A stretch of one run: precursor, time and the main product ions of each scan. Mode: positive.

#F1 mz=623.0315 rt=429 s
#Ion m/z  INTENSITY [%]
289.9323  5
331.9453  9
351.9512  5
393.9634  17
413.9720  10
415.9662  11
455.9824  15
457.9799  5
475.9906  18
477.9860  30
478.9879  4
540.0041  81
541.0067  9
558.0154  26
623.0320  100

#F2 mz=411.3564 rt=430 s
#Ion m/z  INTENSITY [%]
95.0555  13
97.0354  57
107.0576  8
109.0368  100
109.0729  10
121.0737  8
123.0545  15
123.0895  9
133.0755  6
147.0924  9
149.1103  7
159.0949  8
161.1111  8
163.0910  7
187.1273  7
255.1996  6
409.3392  26
411.3565  40

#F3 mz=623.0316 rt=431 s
#Ion m/z  INTENSITY [%]
269.9250  4
287.9355  4
289.9322  5
291.9279  4
331.9445  10
351.9526  8
353.9467  5
393.9643  20
413.9702  12
415.9666  12
455.9825  16
457.9781  5
475.9904  19
477.9857  33
540.0040  83
541.0084  10
558.0153  29
623.0312  100

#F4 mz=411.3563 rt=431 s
#Ion m/z  INTENSITY [%]
95.0564  10
97.0352  75
97.0712  8
107.0572  11
109.0370  100
109.0738  12
119.0596  9
123.0548  20
133.0760  11
135.0935  8
147.0933  12
149.1099  8
157.0792  7
159.0960  8
161.1109  9
163.0923  7
409.3407  17
411.3553  48

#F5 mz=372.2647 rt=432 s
#Ion m/z  INTENSITY [%]
135.9961  1
147.9982  4
149.0059  7
150.0156  4
162.0151  12
163.0195  2
176.0311  3
188.0295  1
190.0487  2
204.0686  2
218.0846  1
232.0988  2
246.1166  2
260.1326  1
274.1487  1
302.1844  1
370.2465  1
372.2641  100

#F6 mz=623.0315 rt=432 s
#Ion m/z  INTENSITY [%]
269.9244  4
289.9316  6
291.9269  4
331.9436  12
351.9510  8
353.9469  4
393.9641  21
395.9597  4
413.9710  13
415.9669  12
455.9833  17
457.9807  6
475.9904  20
477.9852  33
540.0042  89
541.0079  10
558.0146  29
623.0321  100

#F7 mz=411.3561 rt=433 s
#Ion m/z  INTENSITY [%]
83.0541  11
95.0559  12
97.0356  73
105.0415  13
109.0366  100
109.0737  15
110.0392  9
121.0745  8
123.0537  17
123.0895  10
133.0765  14
147.0946  12
159.0957  10
161.1098  9
177.1081  11
197.1145  8
409.3387  46
411.3569  37

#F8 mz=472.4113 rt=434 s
#Ion m/z  INTENSITY [%]
107.0211  21
112.0849  11
266.2706  2
284.2821  100
285.2867  20
286.2883  3
366.3655  89
367.3680  24
368.3715  4
469.4593  8
470.4636  4
472.4112  18

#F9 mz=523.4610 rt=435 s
#Ion m/z  INTENSITY [%]
96.0385  7
105.0398  4
109.0733  2
149.1092  8
152.1084  8
185.0887  4
186.0915  1
200.1136  7
201.1156  1
205.1758  2
232.1060  9
233.1069  2
241.1531  4
255.1710  4
256.1803  2
319.2156  4
521.4796  8
523.4591  100

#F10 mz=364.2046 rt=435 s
#Ion m/z  INTENSITY [%]
167.9724  100
168.9764  10
169.9681  8
284.2826  17
285.2862  3
364.2032  10

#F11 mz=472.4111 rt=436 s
#Ion m/z  INTENSITY [%]
83.0544  2
95.0557  2
107.0217  20
112.0844  10
284.2831  100
285.2856  23
366.3653  89
367.3683  29
368.3729  3
469.4576  7
470.3888  2
470.4614  6
472.4106  11

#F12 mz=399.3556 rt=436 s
#Ion m/z  INTENSITY [%]
81.0374  5
95.0555  8
97.0354  57
105.0423  5
109.0369  100
110.0415  6
123.0553  11
123.0950  5
135.0929  7
145.0782  7
147.0923  7
149.1094  5
159.0960  6
161.1111  12
255.1955  8
381.3421  13
397.3394  10
399.3563  57

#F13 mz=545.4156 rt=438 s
#Ion m/z  INTENSITY [%]
191.0852  100
192.0886  12
223.1149  4
267.1071  3
542.5647  4
543.4327  3
543.5645  3
545.4154  13

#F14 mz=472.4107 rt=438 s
#Ion m/z  INTENSITY [%]
105.0428  3
107.0210  20
108.0247  2
112.0849  13
159.0953  2
236.1504  2
284.2825  90
285.2864  24
366.3652  100
367.3689  27
368.3711  3
469.4559  11
470.3698  3
470.4645  5
472.4105  12

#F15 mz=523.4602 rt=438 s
#Ion m/z  INTENSITY [%]
96.0380  5
105.0423  3
149.1089  4
152.1077  8
185.0883  4
186.0938  2
200.1140  7
232.1047  7
241.1562  4
255.1708  4
256.1795  2
319.2142  3
415.2189  1
521.3051  1
521.3626  1
521.4139  1
521.4778  6
523.4594  100

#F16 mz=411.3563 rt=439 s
#Ion m/z  INTENSITY [%]
69.0359  38
83.0538  44
97.0352  69
98.0382  7
105.0409  13
109.0361  100
110.0402  11
123.0569  10
139.1245  11
145.0766  6
159.0953  8
326.3320  41
327.3354  19
408.4107  8
409.2462  7
409.3448  11
409.4162  6
411.3553  91

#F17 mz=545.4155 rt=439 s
#Ion m/z  INTENSITY [%]
191.0853  100
192.0886  11
209.0974  3
223.1142  5
267.1062  3
542.5623  5
543.4326  2
543.5718  3
545.4123  12

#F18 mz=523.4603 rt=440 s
#Ion m/z  INTENSITY [%]
95.0577  1
96.0386  5
105.0409  4
149.1102  2
152.1077  9
185.0876  5
200.1121  5
232.1048  8
233.1084  2
241.1552  6
255.1721  4
319.2153  2
415.2224  1
453.3837  2
456.2556  2
521.4160  2
521.4818  7
523.4601  100

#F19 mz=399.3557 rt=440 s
#Ion m/z  INTENSITY [%]
81.0374  5
95.0554  7
97.0355  60
109.0371  100
109.0744  5
110.0401  9
119.0597  5
121.0744  6
123.0547  20
135.0925  6
147.0921  6
149.1102  6
159.0950  6
173.1119  6
201.1448  5
255.1969  5
381.3429  8
399.3543  45

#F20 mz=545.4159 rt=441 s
#Ion m/z  INTENSITY [%]
191.0852  100
192.0890  11
223.1165  3
267.1083  3
542.4988  2
542.5637  7
543.4437  3
543.5632  6
545.4163  15

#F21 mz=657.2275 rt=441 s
#Ion m/z  INTENSITY [%]
105.0413  5
237.0642  7
461.2298  12
462.2306  5
534.2609  11
576.3077  46
577.3133  21
587.1777  5
613.1791  54
614.1824  17
615.1790  46
616.1815  15
654.6490  7
655.2283  100
655.4973  6
655.5448  5
655.6646  5
657.2267  94

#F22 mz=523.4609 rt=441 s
#Ion m/z  INTENSITY [%]
96.0393  5
105.0425  5
109.0735  1
149.1098  1
152.1079  7
185.0889  3
186.0949  3
200.1125  6
232.1047  7
241.1556  5
255.1726  4
270.2275  1
415.2113  2
456.2568  3
488.2478  2
521.4034  2
521.4807  7
523.4603  100

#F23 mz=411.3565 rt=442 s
#Ion m/z  INTENSITY [%]
69.0350  23
83.0544  30
97.0356  67
109.0367  100
110.0377  6
119.0577  6
123.0542  10
135.0926  8
139.1253  6
161.0781  6
173.1133  6
322.2423  10
326.3347  28
327.3314  8
356.2846  11
408.3566  10
409.3533  8
411.3564  71

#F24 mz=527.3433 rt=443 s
#Ion m/z  INTENSITY [%]
105.0415  1
152.1075  1
164.0850  1
200.1131  1
201.1160  1
233.0965  1
248.1136  1
267.0864  1
270.2291  1
415.2153  3
416.2162  1
455.2509  1
456.2544  3
457.2543  1
488.2455  2
524.4642  10
525.4656  4
527.3434  100

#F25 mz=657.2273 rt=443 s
#Ion m/z  INTENSITY [%]
237.0636  38
238.0652  6
315.1726  6
316.1802  6
461.2286  12
462.2341  6
534.2607  11
576.3085  48
577.3104  18
613.1802  51
614.1818  15
615.1786  43
616.1818  17
654.5330  6
654.6547  7
655.2288  95
655.4955  5
657.2271  100

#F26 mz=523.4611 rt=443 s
#Ion m/z  INTENSITY [%]
96.0376  4
105.0410  3
152.1084  6
185.0875  3
200.1133  7
232.1053  8
241.1555  7
255.1720  5
256.1816  2
267.0828  2
270.2304  2
415.2127  2
455.2532  2
456.2594  4
488.2463  4
521.3870  2
521.4809  8
523.4597  100

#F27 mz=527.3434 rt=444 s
#Ion m/z  INTENSITY [%]
96.0376  1
105.0427  1
152.1107  1
164.0847  1
233.1024  1
248.1119  1
267.0845  1
274.1681  1
415.2140  4
416.2197  1
455.2483  1
456.2554  4
457.2576  1
488.2437  3
489.2519  1
524.4632  13
525.4623  4
527.3436  100

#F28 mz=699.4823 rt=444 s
#Ion m/z  INTENSITY [%]
105.0410  1
109.0744  1
117.0420  1
119.0582  1
237.0645  1
311.2834  3
312.2879  2
527.4082  3
528.4119  1
613.4440  29
614.4470  12
615.4507  3
696.4025  1
696.5402  2
696.6559  2
697.4149  1
697.5538  3
699.4822  100

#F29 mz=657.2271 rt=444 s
#Ion m/z  INTENSITY [%]
105.0414  7
237.0639  53
238.0641  12
315.1734  6
316.1794  8
461.2285  11
534.2615  10
576.3090  51
577.3104  21
585.1855  5
613.1804  51
614.1828  18
615.1793  45
616.1847  14
654.4606  5
655.2285  100
655.5035  7
657.2272  98

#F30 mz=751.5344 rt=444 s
#Ion m/z  INTENSITY [%]
81.0367  1
105.0427  1
181.0621  1
312.2561  1
313.2605  1
380.3824  1
473.3110  1
495.2907  14
496.2964  3
497.3051  9
498.3036  2
748.4861  1
748.5988  1
749.3770  1
749.4601  2
749.5284  3
749.5854  3
751.5352  100

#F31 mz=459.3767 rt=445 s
#Ion m/z  INTENSITY [%]
83.0541  4
97.0713  3
112.0115  4
133.0762  4
167.9722  4
182.0972  29
184.1148  8
185.1068  3
207.0806  3
362.3743  4
399.3570  3
417.3240  6
456.3603  4
456.4423  6
457.2434  5
457.3378  7
457.4536  7
459.3755  100

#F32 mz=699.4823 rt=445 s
#Ion m/z  INTENSITY [%]
105.0422  2
117.0442  1
195.0423  1
237.0667  1
311.2837  3
527.4046  3
528.4071  1
613.4448  27
614.4470  12
615.4509  2
696.4703  1
696.5424  1
696.6473  1
697.4119  1
697.5538  2
697.6460  1
699.4815  100

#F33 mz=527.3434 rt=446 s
#Ion m/z  INTENSITY [%]
152.1077  1
164.0859  1
187.0554  2
199.0562  1
233.0967  2
248.1115  1
267.0821  1
274.1673  1
276.1100  2
415.2165  2
416.2138  1
455.2439  2
456.2532  5
457.2595  1
488.2475  3
524.4621  16
525.4637  4
527.3428  100

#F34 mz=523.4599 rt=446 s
#Ion m/z  INTENSITY [%]
96.0376  5
105.0427  4
152.1083  7
185.0871  5
186.0984  2
200.1117  7
232.1053  8
233.1078  2
241.1540  4
242.1596  1
255.1680  3
280.2513  1
415.2105  3
456.2530  4
520.4022  2
521.3832  1
521.4807  9
523.4598  100

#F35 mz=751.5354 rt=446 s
#Ion m/z  INTENSITY [%]
127.0136  1
168.0812  1
239.2214  1
311.2503  3
313.2625  2
473.3085  1
495.2889  17
496.2938  4
497.3034  9
498.3099  3
615.5054  1
748.5348  2
748.6385  1
749.3957  1
749.4914  1
749.5388  2
749.5788  2
751.5363  100

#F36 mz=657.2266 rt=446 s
#Ion m/z  INTENSITY [%]
105.0412  6
237.0639  100
238.0647  18
239.0621  10
270.1714  12
298.1703  6
311.0892  6
315.1724  7
316.1775  8
402.2365  7
576.3107  6
613.1786  4
615.1782  4
654.6544  7
655.2271  10
655.5226  6
655.6573  4
657.2292  12

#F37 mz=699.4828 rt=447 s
#Ion m/z  INTENSITY [%]
105.0421  1
237.0648  2
311.2830  2
527.4038  3
528.4103  1
613.4436  31
614.4471  13
615.4502  3
696.5384  1
697.5454  1
697.6365  1
699.4825  100

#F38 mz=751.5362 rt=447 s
#Ion m/z  INTENSITY [%]
105.0427  1
107.0581  1
121.0408  1
145.0272  1
237.2057  1
311.2460  2
435.2477  1
475.3145  1
495.2896  13
496.2898  4
497.3052  6
498.3091  2
748.4721  2
748.6220  1
749.4006  1
749.4420  2
749.5507  5
751.5363  100

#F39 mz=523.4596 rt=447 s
#Ion m/z  INTENSITY [%]
96.0383  6
105.0421  2
107.0589  1
123.0175  1
152.1079  10
185.0881  3
200.1126  9
201.1174  1
232.1051  7
233.1006  1
241.1536  5
255.1718  5
453.3777  2
520.4626  2
521.3032  1
521.4022  2
521.4810  8
523.4600  100

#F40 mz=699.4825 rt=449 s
#Ion m/z  INTENSITY [%]
105.0407  1
237.0650  1
311.2857  2
362.3340  1
527.4067  4
528.4080  2
613.4442  29
614.4479  11
615.4520  2
696.5537  1
697.5139  1
697.5583  1
699.4826  100

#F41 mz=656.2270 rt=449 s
#Ion m/z  INTENSITY [%]
105.0416  6
163.0386  2
181.0511  3
237.0643  100
238.0642  22
239.0626  9
270.1721  7
298.1671  4
311.0881  5
315.1720  8
316.1797  6
402.2411  5
420.2479  3
653.4609  2
654.4580  3
654.5314  4
654.5972  2
654.6544  5

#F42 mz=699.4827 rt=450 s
#Ion m/z  INTENSITY [%]
105.0409  1
195.0475  1
228.1425  1
237.0638  2
311.2844  4
362.3328  2
444.3036  1
527.4016  5
528.4098  1
529.3171  1
529.4144  1
613.4440  33
614.4486  12
615.4488  3
641.4865  1
696.5222  1
697.5640  3
699.4827  100

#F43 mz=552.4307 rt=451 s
#Ion m/z  INTENSITY [%]
105.0415  25
119.0586  25
121.0753  21
131.0593  16
133.0775  34
145.0781  36
157.0789  21
159.0943  25
161.1124  18
171.0970  21
173.1127  16
175.1283  28
185.1122  18
197.1141  16
209.1153  18
211.1317  16
460.3657  27
550.6266  100

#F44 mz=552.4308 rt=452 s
#Ion m/z  INTENSITY [%]
119.0584  36
121.0750  32
133.0768  34
143.0633  20
145.0780  41
147.0935  27
157.0797  34
159.0951  34
171.0953  33
173.1122  22
175.1278  33
183.0961  25
185.1128  29
187.1277  20
195.0978  23
197.1142  28
460.3658  45
550.6263  100

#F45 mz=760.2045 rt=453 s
#Ion m/z  INTENSITY [%]
223.0471  55
224.0477  14
225.0293  21
281.0399  18
284.9984  22
297.0708  16
299.0503  64
300.0509  14
301.0508  9
355.0615  100
356.0614  33
357.0574  17
359.0225  18
360.0210  7
371.0949  31
372.0971  10
429.0834  17
430.0825  7

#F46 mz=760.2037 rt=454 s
#Ion m/z  INTENSITY [%]
223.0475  51
224.0474  12
225.0275  23
281.0377  19
284.9966  20
297.0707  11
299.0505  69
300.0509  15
301.0501  16
355.0615  100
356.0622  39
357.0615  17
359.0194  20
371.0932  31
372.0929  15
373.0871  8
429.0842  17
430.0842  9

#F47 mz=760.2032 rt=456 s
#Ion m/z  INTENSITY [%]
223.0477  58
224.0467  15
225.0266  23
281.0402  17
284.9993  22
297.0735  15
299.0498  61
300.0515  20
301.0509  9
355.0620  100
356.0625  33
357.0600  19
359.0206  22
360.0200  9
371.0946  35
372.0943  11
373.0883  8
429.0825  20

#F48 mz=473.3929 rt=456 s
#Ion m/z  INTENSITY [%]
105.0413  7
109.0736  6
145.0399  4
157.0421  7
177.0259  5
177.0567  3
196.1142  5
370.3079  4
413.3717  4
418.3104  6
419.3061  9
431.3418  5
456.4169  7
470.3555  4
470.4619  6
471.3224  11
471.4155  6
473.3929  100

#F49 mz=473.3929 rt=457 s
#Ion m/z  INTENSITY [%]
83.0540  3
105.0428  4
123.0541  3
133.0777  3
147.0600  3
148.9984  3
157.0429  7
171.0608  3
195.0868  3
249.0925  3
418.3077  9
470.4561  6
471.3289  7
471.4275  5
473.3927  100

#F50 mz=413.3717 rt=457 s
#Ion m/z  INTENSITY [%]
81.0373  7
83.0537  8
95.0567  11
97.0358  41
105.0405  9
109.0367  100
109.0729  7
110.0410  14
123.0527  18
149.1091  10
159.0940  13
161.1107  8
163.0890  7
163.1269  12
173.1117  6
213.1452  7
255.1060  7
413.3738  43

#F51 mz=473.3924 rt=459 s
#Ion m/z  INTENSITY [%]
105.0418  7
177.0270  3
456.4135  5
470.4654  5
471.3263  7
471.4256  4
471.4721  4
473.3923  100

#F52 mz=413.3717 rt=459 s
#Ion m/z  INTENSITY [%]
97.0351  44
105.0422  8
107.0577  7
109.0366  100
110.0405  12
111.0878  7
119.0582  13
121.0751  11
123.0538  27
133.0743  7
145.0787  11
163.0879  7
177.1045  8
199.1335  7
255.1900  8
395.3580  13
411.2312  7
413.3702  56

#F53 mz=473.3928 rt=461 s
#Ion m/z  INTENSITY [%]
109.0721  6
123.0148  4
135.0936  3
135.9956  4
177.0284  7
191.1242  3
307.1041  4
376.3506  4
456.4096  9
457.4197  9
470.3678  4
470.4569  8
471.3238  12
471.4077  3
471.4424  4
473.3910  100

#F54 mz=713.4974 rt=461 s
#Ion m/z  INTENSITY [%]
105.0430  2
223.0477  2
398.2763  6
400.2761  6
541.4219  5
627.4592  24
628.4681  9
629.4684  3
674.4908  5
676.4872  2
710.5070  2
710.5405  3
710.6496  2
711.3821  2
711.4421  2
711.5330  4
711.5703  3
713.4998  100

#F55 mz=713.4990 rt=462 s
#Ion m/z  INTENSITY [%]
105.0425  3
109.0723  2
123.0904  1
313.1535  1
386.3713  1
398.2805  3
541.4205  5
613.1638  1
627.4582  25
628.4619  14
629.4588  2
674.4984  1
674.5754  1
710.5242  3
710.5718  3
710.6628  2
711.5576  3
713.4983  100

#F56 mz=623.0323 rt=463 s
#Ion m/z  INTENSITY [%]
289.9313  6
290.9175  5
331.9438  15
351.9496  7
353.9457  6
373.9557  5
393.9629  23
395.9602  5
413.9713  11
415.9681  15
455.9825  18
457.9772  6
475.9899  23
477.9854  37
540.0042  95
541.0070  12
558.0142  28
623.0319  100

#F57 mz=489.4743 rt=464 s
#Ion m/z  INTENSITY [%]
105.0396  2
110.0554  8
142.0496  2
151.1013  10
152.1056  2
166.1255  12
167.1246  3
198.1177  12
199.1175  2
207.1664  11
221.1843  5
401.3889  3
419.3880  6
486.3716  2
487.3172  4
487.4037  14
487.4904  4
489.4752  100

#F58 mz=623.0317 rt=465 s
#Ion m/z  INTENSITY [%]
289.9324  5
290.9153  4
331.9438  10
333.9405  5
351.9524  7
353.9460  5
373.9548  4
393.9641  17
413.9699  12
415.9660  11
455.9826  14
457.9801  4
475.9901  18
477.9863  30
540.0045  87
541.0081  9
558.0161  28
623.0314  100

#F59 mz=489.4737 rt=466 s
#Ion m/z  INTENSITY [%]
105.0396  3
110.0563  5
151.0992  9
152.1030  2
153.1177  2
166.1248  15
198.1187  15
207.1696  5
221.0973  2
221.1842  4
349.3076  2
419.3968  4
431.3784  2
487.3228  2
487.3596  5
487.4092  15
487.4873  3
489.4739  100

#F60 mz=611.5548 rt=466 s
#Ion m/z  INTENSITY [%]
105.0423  11
109.0733  11
121.0738  16
149.1091  14
161.1090  12
163.1265  10
203.1589  10
217.1778  10
283.2505  12
576.3969  33
577.4056  13
578.4046  10
608.5395  25
609.3410  22
609.4280  100
609.4916  22
609.5360  15
611.5494  28

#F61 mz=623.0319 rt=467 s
#Ion m/z  INTENSITY [%]
287.9357  5
289.9323  8
291.9280  5
331.9437  12
333.9431  6
351.9518  6
393.9641  23
395.9585  5
413.9711  15
415.9677  15
455.9830  22
457.9809  8
475.9881  22
477.9863  36
540.0040  94
541.0072  10
558.0154  31
623.0314  100

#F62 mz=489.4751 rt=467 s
#Ion m/z  INTENSITY [%]
105.0420  1
110.0563  6
124.0722  3
151.1012  3
152.1074  1
166.1244  13
198.1183  14
199.1204  2
207.0836  2
207.1700  8
221.1843  4
419.3921  3
420.3960  2
486.4525  2
487.3596  5
487.4052  13
487.4933  3
489.4741  100

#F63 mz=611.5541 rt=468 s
#Ion m/z  INTENSITY [%]
95.0558  13
105.0413  14
109.0726  13
119.0577  14
121.0745  24
135.0918  16
149.1104  20
161.1104  15
189.1439  19
203.1610  12
576.4017  45
577.4019  29
578.4000  14
608.5385  37
609.3344  26
609.4271  100
609.5372  23
611.5560  32

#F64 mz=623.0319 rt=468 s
#Ion m/z  INTENSITY [%]
269.9239  6
289.9304  6
331.9431  10
351.9512  6
353.9453  4
373.9586  5
393.9650  17
395.9611  4
413.9709  10
415.9671  12
455.9833  17
457.9812  6
475.9893  19
477.9856  32
540.0043  93
541.0068  11
558.0141  27
623.0311  100

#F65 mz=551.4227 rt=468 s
#Ion m/z  INTENSITY [%]
105.0413  72
107.0564  57
119.0583  88
121.0738  56
123.0903  59
133.0400  100
133.0786  56
143.0629  53
145.0784  67
147.0944  60
157.0785  65
159.0951  76
171.0938  59
177.1456  54
203.1255  48
205.1416  59
209.1147  63
549.4448  65

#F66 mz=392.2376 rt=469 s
#Ion m/z  INTENSITY [%]
134.0711  2
167.9722  100
168.9751  8
169.9686  8
390.3033  2
392.2390  13

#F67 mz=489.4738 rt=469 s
#Ion m/z  INTENSITY [%]
110.0568  5
142.0475  2
151.0998  9
152.1047  2
166.1259  17
187.1303  2
198.1177  13
207.1678  8
208.1652  1
221.1864  5
232.1131  1
419.3928  3
445.3633  1
487.3217  5
487.3597  4
487.4077  17
487.4951  6
489.4743  100

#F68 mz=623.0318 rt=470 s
#Ion m/z  INTENSITY [%]
287.9357  6
289.9302  7
331.9436  14
349.9559  4
351.9515  9
373.9587  4
393.9631  22
395.9601  5
413.9732  14
415.9668  11
455.9841  20
457.9776  5
475.9900  20
477.9855  37
540.0034  100
541.0047  11
558.0152  35
623.0312  98

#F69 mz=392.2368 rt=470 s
#Ion m/z  INTENSITY [%]
167.9723  100
168.9752  7
169.9688  10
392.2349  12

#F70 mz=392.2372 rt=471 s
#Ion m/z  INTENSITY [%]
134.0724  3
167.9724  100
168.9752  9
169.9680  8
390.3093  3
392.2367  16

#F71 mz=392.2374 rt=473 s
#Ion m/z  INTENSITY [%]
134.0737  3
167.9725  100
168.9754  9
169.9696  9
390.3081  2
392.2361  14

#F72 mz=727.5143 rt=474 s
#Ion m/z  INTENSITY [%]
117.0464  2
237.0635  13
438.2191  3
476.1883  3
555.4461  4
641.4771  26
642.4799  13
643.4888  3
685.4374  12
686.4420  5
724.4434  2
724.5278  3
724.5873  4
724.6107  4
725.4678  2
725.5557  6
725.6016  5
727.5133  100

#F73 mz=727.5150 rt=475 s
#Ion m/z  INTENSITY [%]
105.0418  4
181.0587  2
237.0639  18
311.0880  3
555.4387  3
641.4756  26
642.4854  8
643.4872  3
685.4419  34
686.4454  12
687.4423  3
724.5105  2
724.5612  2
724.6058  4
725.4590  5
725.5306  5
725.5824  3
727.5161  100

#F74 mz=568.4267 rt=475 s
#Ion m/z  INTENSITY [%]
105.0402  51
107.0568  60
119.0573  57
121.0750  84
133.0771  88
135.0951  50
145.0784  96
147.0950  51
153.1044  62
157.0791  69
159.0940  93
161.1112  73
171.0961  87
197.1142  67
199.1296  52
209.1148  61
211.1302  63
444.3711  100

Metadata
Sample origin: Moorena bouillonii
Mass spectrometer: impact HD
Setting: Guam
Latitude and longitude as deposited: 13.60 N, 144.84 E
Material: cyanobacterial biomass
Extract: dichloromethane-methanol (2:1)
Shrimp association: shrimp
Study: Moorena bouillonii extracts
